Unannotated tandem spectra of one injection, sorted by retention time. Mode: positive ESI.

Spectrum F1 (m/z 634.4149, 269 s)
Dominant (>50%)	365.1376 454.3521
Minor (5-20%)	124.0741 154.0844 366.1390 455.3575 631.3806 632.0478 632.3788
Trace (<5%)	133.0875 293.2019 393.1640 424.3462 436.3329 467.7347 472.3574 617.3987 628.4039 631.3026 631.4337 632.8839 634.4075

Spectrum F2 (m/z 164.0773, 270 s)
Dominant (>50%)	105.0307
Major (20-50%)	164.0770
Minor (5-20%)	106.0329
Trace (<5%)	91.0489 104.9187 135.0405 145.0624

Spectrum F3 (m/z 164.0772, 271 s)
Dominant (>50%)	105.0301 164.0773
Major (20-50%)	106.0321

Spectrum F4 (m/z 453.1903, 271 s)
Dominant (>50%)	453.1881
Trace (<5%)	89.0556 127.0744 145.1171 151.1453 163.1104 163.1350 203.1109 224.1192 249.0569 255.1591 273.1053 296.1236 331.1508 334.2238 356.3226 372.2438 406.3180 433.2960 437.3425 450.7484 451.2958

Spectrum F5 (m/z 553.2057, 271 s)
Dominant (>50%)	553.2043
Minor (5-20%)	333.0958 551.3140 551.5701
Trace (<5%)	89.0554 133.0854 147.1138 149.0579 227.1990 261.1076 265.1603 317.2108 334.0972 407.2076 544.3053 550.0688 550.3301 550.3877 550.6320 550.8176 551.3714 551.6507

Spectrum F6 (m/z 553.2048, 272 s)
Dominant (>50%)	553.2054
Minor (5-20%)	551.3176 551.6547
Trace (<5%)	89.0535 102.0632 124.0793 133.0826 177.1063 188.1017 221.1211 221.1371 227.1284 261.1080 333.0942 334.1010 388.3019 431.1681 495.2596 550.3293 550.8243 550.9767 551.5735

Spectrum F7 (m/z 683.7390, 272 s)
Dominant (>50%)	683.7331
Minor (5-20%)	89.0558 133.0839 177.1107 188.1035 337.1058 338.1118 365.1377 366.1403 680.4622 681.3984 681.4644 681.7454 682.0781
Trace (<5%)	144.0724 166.0872 232.1266 291.2314 339.1061 367.1534 452.2337 495.2578

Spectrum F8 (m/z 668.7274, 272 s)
Dominant (>50%)	668.7264
Major (20-50%)	667.0677
Minor (5-20%)	89.0556 133.0823 166.0875 177.1116 188.1010 291.2315 666.7156
Trace (<5%)	85.0974 87.0404 121.0603 124.0781 155.0976 221.1379 247.2026 289.1918 311.2006 317.2057 451.2274 665.3843 666.4210

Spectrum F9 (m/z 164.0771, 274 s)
Dominant (>50%)	105.0298
Major (20-50%)	164.0765
Minor (5-20%)	106.0332

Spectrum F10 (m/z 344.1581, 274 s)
Dominant (>50%)	163.0737
Minor (5-20%)	105.0297 164.0770

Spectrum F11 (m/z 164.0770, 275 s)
Dominant (>50%)	105.0299
Major (20-50%)	164.0769
Minor (5-20%)	106.0328

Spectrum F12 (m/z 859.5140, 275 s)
Dominant (>50%)	859.5127
Minor (5-20%)	857.0337 857.5349
Trace (<5%)	87.0403 89.0559 133.0846 144.0749 155.0974 166.0885 177.1086 188.1019 199.1254 221.1410 232.1304 247.2062 289.1853 291.2321 451.2271 826.5103 827.0178 827.5162 856.5049

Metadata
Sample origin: Homo sapiens
MS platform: maXis
Study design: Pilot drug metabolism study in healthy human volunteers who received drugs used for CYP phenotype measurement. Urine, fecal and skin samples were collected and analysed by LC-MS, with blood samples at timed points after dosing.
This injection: material: skin; clinical group: healthy
Data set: DrugMetabolism
Tags: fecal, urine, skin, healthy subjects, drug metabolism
